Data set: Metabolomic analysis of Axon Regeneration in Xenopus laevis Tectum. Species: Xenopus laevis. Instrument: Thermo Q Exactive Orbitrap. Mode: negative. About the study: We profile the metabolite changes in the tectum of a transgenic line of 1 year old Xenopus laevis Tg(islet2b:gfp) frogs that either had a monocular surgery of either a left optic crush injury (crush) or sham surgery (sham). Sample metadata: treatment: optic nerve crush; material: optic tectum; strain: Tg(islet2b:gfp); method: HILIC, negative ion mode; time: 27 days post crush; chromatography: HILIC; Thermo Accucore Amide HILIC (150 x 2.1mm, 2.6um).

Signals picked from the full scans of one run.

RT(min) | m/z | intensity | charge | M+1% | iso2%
8.14 | 789.437 | 1.7e3 | - | - | -
8.20 | 87.718 | 1.2e3 | - | - | -
8.20 | 993.674 | 7.4e2 | - | - | -
8.21 | 208.064 | 1.9e4 | - | - | -
8.21 | 248.961 | 1.3e4 | - | - | -
8.21 | 105.018 | 3.9e3 | - | - | -
8.21 | 179.902 | 3.3e3 | - | - | -
8.21 | 70.626 | 5.2e2 | - | - | -
8.25 | 789.485 | 1.7e3 | - | - | -
8.30 | 789.438 | 2.0e3 | - | - | -
8.30 | 87.719 | 1.4e3 | - | - | -
8.32 | 180.972 | 2.3e4 | - | - | -
8.32 | 208.064 | 1.8e4 | - | - | -
8.32 | 82.971 | 1.0e4 | - | - | -
8.32 | 105.018 | 8.4e3 | - | - | -
8.32 | 92.006 | 6.2e3 | - | - | -
8.32 | 158.990 | 2.0e3 | - | - | -
8.33 | 248.961 | 1.3e4 | - | - | -
8.33 | 136.862 | 8.6e3 | - | - | -
8.33 | 170.944 | 7.6e3 | - | - | -
8.33 | 174.955 | 7.3e3 | - | - | -
8.33 | 316.948 | 6.5e3 | - | - | -
8.33 | 235.084 | 4.3e3 | - | - | -
8.33 | 129.975 | 3.2e3 | - | - | -
8.33 | 384.936 | 2.3e3 | - | - | -
8.37 | 134.864 | 1.8e4 | - | - | -
8.37 | 127.000 | 3.6e3 | - | - | -
8.37 | 87.715 | 1.3e3 | - | - | -
8.39 | 87.717 | 1.5e3 | - | - | -
8.42 | 87.717 | 1.4e3 | - | - | -
8.46 | 180.972 | 2.5e4 | - | - | -
8.46 | 208.064 | 2.2e4 | - | - | -
8.46 | 248.961 | 1.1e4 | - | - | -
8.46 | 128.959 | 9.1e3 | - | - | -
8.46 | 634.863 | 8.4e2 | - | - | -
8.49 | 87.717 | 1.1e3 | - | - | -
8.54 | 87.720 | 1.2e3 | - | - | -
8.58 | 180.972 | 3.0e4 | - | - | -
8.58 | 248.961 | 1.8e4 | - | - | -
8.58 | 170.870 | 1.6e4 | - | - | -
8.58 | 82.971 | 1.3e4 | - | - | -
8.58 | 158.846 | 1.1e4 | - | - | -
8.58 | 105.018 | 1.1e4 | - | - | -
8.58 | 170.944 | 8.7e3 | - | - | -
8.58 | 172.867 | 8.6e3 | - | - | -
8.58 | 316.948 | 7.5e3 | - | - | -
8.58 | 180.899 | 6.9e3 | - | - | -
8.58 | 82.953 | 6.4e3 | - | - | -
8.58 | 258.916 | 6.0e3 | - | - | -
8.58 | 163.839 | 4.2e3 | - | - | -
8.58 | 127.000 | 4.2e3 | - | - | -
8.58 | 187.860 | 3.8e3 | - | - | -
8.58 | 196.947 | 3.4e3 | - | - | -
8.58 | 204.944 | 3.4e3 | - | - | -
8.58 | 137.008 | 3.3e3 | - | - | -
8.58 | 129.975 | 3.0e3 | - | - | -
8.58 | 179.902 | 2.7e3 | - | - | -
8.58 | 264.935 | 2.6e3 | - | - | -
8.58 | 126.880 | 2.5e3 | - | - | -
8.58 | 231.932 | 2.5e3 | - | - | -
8.58 | 169.873 | 2.4e3 | - | - | -
8.58 | 146.938 | 2.4e3 | - | - | -
8.58 | 174.864 | 2.4e3 | - | - | -
8.58 | 208.934 | 2.4e3 | - | - | -
8.58 | 192.928 | 2.3e3 | - | - | -
8.58 | 182.896 | 2.3e3 | - | - | -
8.58 | 384.936 | 2.2e3 | - | - | -
8.58 | 114.989 | 2.1e3 | - | - | -
8.58 | 171.870 | 2.0e3 | - | - | -
8.58 | 242.944 | 2.0e3 | - | - | -
8.58 | 136.909 | 1.9e3 | - | - | -
8.58 | 105.959 | 1.8e3 | - | - | -
8.58 | 326.904 | 1.8e3 | - | - | -
8.58 | 230.900 | 1.6e3 | - | - | -
8.58 | 162.912 | 1.6e3 | - | - | -
8.58 | 188.971 | 1.3e3 | - | - | -
8.58 | 168.875 | 1.3e3 | - | - | -
8.58 | 247.890 | 1.3e3 | - | - | -
8.58 | 160.838 | 1.2e3 | - | - | -
8.58 | 296.891 | 1.1e3 | - | - | -
8.58 | 150.941 | 8.6e2 | - | - | -
8.61 | 160.915 | 2.0e3 | - | - | -
8.61 | 184.886 | 1.8e3 | - | - | -
8.63 | 180.972 | 2.1e4 | - | - | -
8.63 | 208.064 | 2.0e4 | - | - | -
8.63 | 128.959 | 8.5e3 | - | - | -
8.63 | 87.718 | 1.3e3 | - | - | -
8.63 | 140.985 | 1.0e3 | - | - | -
8.63 | 130.957 | 9.2e2 | - | - | -
8.63 | 212.979 | 8.5e2 | - | - | -
8.63 | 214.135 | 7.6e2 | - | - | -
8.65 | 105.018 | 2.0e4 | - | - | -
8.65 | 82.971 | 1.8e4 | - | - | -
8.65 | 92.006 | 1.1e4 | - | - | -
8.65 | 104.953 | 5.7e3 | - | - | -
8.65 | 210.061 | 5.6e3 | - | - | -
8.65 | 92.927 | 5.2e3 | - | - | -
8.65 | 218.093 | 4.9e3 | - | - | -
8.65 | 96.959 | 3.5e3 | - | - | -
8.65 | 107.993 | 2.8e3 | - | - | -
8.65 | 84.950 | 2.7e3 | - | - | -
8.65 | 256.050 | 2.4e3 | - | - | -
8.65 | 87.717 | 1.4e3 | - | - | -
8.67 | 87.718 | 1.7e3 | - | - | -
8.67 | 87.720 | 1.3e3 | - | - | -
8.68 | 87.719 | 1.9e3 | - | - | -
8.74 | 789.449 | 1.4e3 | - | - | -
8.77 | 87.723 | 1.1e3 | - | - | -
8.79 | 160.841 | 2.1e4 | - | - | -
8.79 | 162.838 | 1.8e4 | - | - | -
8.81 | 789.481 | 2.1e3 | - | - | -
8.84 | 105.018 | 2.2e4 | - | - | -
8.84 | 208.064 | 2.0e4 | - | - | -
8.84 | 82.971 | 2.0e4 | - | - | -
8.84 | 170.870 | 1.6e4 | - | - | -
8.84 | 92.006 | 1.2e4 | - | - | -
8.84 | 248.961 | 1.2e4 | - | - | -
8.84 | 158.978 | 1.2e4 | - | - | -
8.84 | 134.865 | 9.8e3 | - | - | -
8.84 | 172.867 | 8.8e3 | - | - | -
8.84 | 128.959 | 8.2e3 | - | - | -
8.84 | 158.846 | 8.2e3 | - | - | -
8.84 | 170.944 | 7.4e3 | - | - | -
8.84 | 316.948 | 5.8e3 | - | - | -
8.84 | 258.916 | 5.5e3 | - | - | -
8.84 | 218.093 | 5.3e3 | - | - | -
8.84 | 196.947 | 4.3e3 | - | - | -
8.84 | 235.084 | 3.3e3 | - | - | -
8.84 | 158.990 | 3.2e3 | - | - | -
8.84 | 194.988 | 2.6e3 | - | - | -
8.84 | 262.976 | 2.5e3 | - | - | -
8.84 | 140.985 | 2.0e3 | - | - | -
8.84 | 228.903 | 1.1e3 | - | - | -
8.88 | 162.838 | 2.6e4 | - | - | -
8.88 | 238.932 | 3.0e3 | - | - | -
8.91 | 80.974 | 2.7e4 | - | - | -
8.91 | 102.956 | 9.7e3 | - | - | -
8.91 | 634.728 | 1.0e3 | - | - | -
8.93 | 87.719 | 1.4e3 | - | - | -
9.00 | 162.838 | 2.5e4 | - | - | -
9.02 | 158.978 | 3.1e4 | - | - | -
9.02 | 180.972 | 3.1e4 | - | - | -
9.02 | 132.867 | 2.7e4 | - | - | -
9.02 | 208.064 | 2.3e4 | - | - | -
9.02 | 248.961 | 1.4e4 | - | - | -
9.02 | 174.955 | 9.7e3 | - | - | -
9.02 | 316.948 | 4.9e3 | - | - | -
9.02 | 80.974 | 4.8e3 | - | - | -
9.02 | 110.347 | 6.1e2 | - | - | -
9.05 | 87.721 | 1.5e3 | - | - | -
9.08 | 80.974 | 6.7e3 | - | - | -
9.08 | 140.985 | 2.4e3 | - | - | -
9.08 | 789.459 | 8.9e2 | - | - | -
9.08 | 398.951 | 8.3e2 | - | - | -
9.10 | 789.475 | 1.7e3 | - | - | -
9.12 | 70.632 | 4.3e2 | - | - | -
9.14 | 330.964 | 1.7e3 | - | - | -
9.14 | 114.989 | 1.2e3 | - | - | -
9.17 | 180.972 | 2.6e4 | - | - | -
9.17 | 134.864 | 1.1e4 | - | - | -
9.17 | 158.846 | 8.8e3 | - | - | -
9.17 | 172.867 | 8.8e3 | - | - | -
9.17 | 82.971 | 8.2e3 | - | - | -
9.17 | 127.000 | 6.1e3 | - | - | -
9.17 | 92.006 | 5.8e3 | - | - | -
9.17 | 172.994 | 5.2e3 | - | - | -
9.17 | 258.916 | 4.6e3 | - | - | -
9.17 | 210.061 | 4.5e3 | - | - | -
9.17 | 136.862 | 4.5e3 | - | - | -
9.17 | 189.931 | 4.5e3 | - | - | -
9.17 | 204.944 | 4.2e3 | - | - | -
9.17 | 421.227 | 4.1e3 | - | - | -
9.17 | 173.091 | 4.1e3 | - | - | -
9.17 | 235.084 | 3.8e3 | - | - | -
9.17 | 218.093 | 3.6e3 | - | - | -
9.17 | 104.953 | 2.9e3 | - | - | -
9.17 | 242.944 | 2.4e3 | - | - | -
9.17 | 137.008 | 2.2e3 | - | - | -
9.17 | 216.937 | 1.8e3 | - | - | -
9.17 | 105.959 | 1.8e3 | - | - | -
9.19 | 132.867 | 1.6e4 | - | - | -
9.19 | 248.961 | 1.3e4 | - | - | -
9.19 | 238.932 | 3.1e3 | - | - | -
9.19 | 264.935 | 3.1e3 | - | - | -
9.19 | 635.851 | 9.5e2 | - | - | -
9.19 | 70.618 | 4.7e2 | - | - | -
9.24 | 87.721 | 1.3e3 | - | - | -
9.29 | 87.719 | 1.6e3 | - | - | -
9.29 | 635.832 | 8.0e2 | - | - | -
9.33 | 80.974 | 2.5e4 | - | - | -
9.33 | 82.971 | 1.1e4 | - | - | -
9.33 | 105.018 | 9.9e3 | - | - | -
9.33 | 132.867 | 5.7e3 | - | - | -
9.33 | 129.975 | 9.1e2 | - | - | -
9.35 | 172.087 | 1.2e4 | - | - | -
9.35 | 208.064 | 9.6e3 | - | - | -
9.35 | 87.718 | 1.5e3 | - | - | -
9.36 | 180.972 | 1.2e4 | - | - | -
9.36 | 789.428 | 1.6e3 | - | - | -
9.36 | 87.717 | 1.2e3 | - | - | -
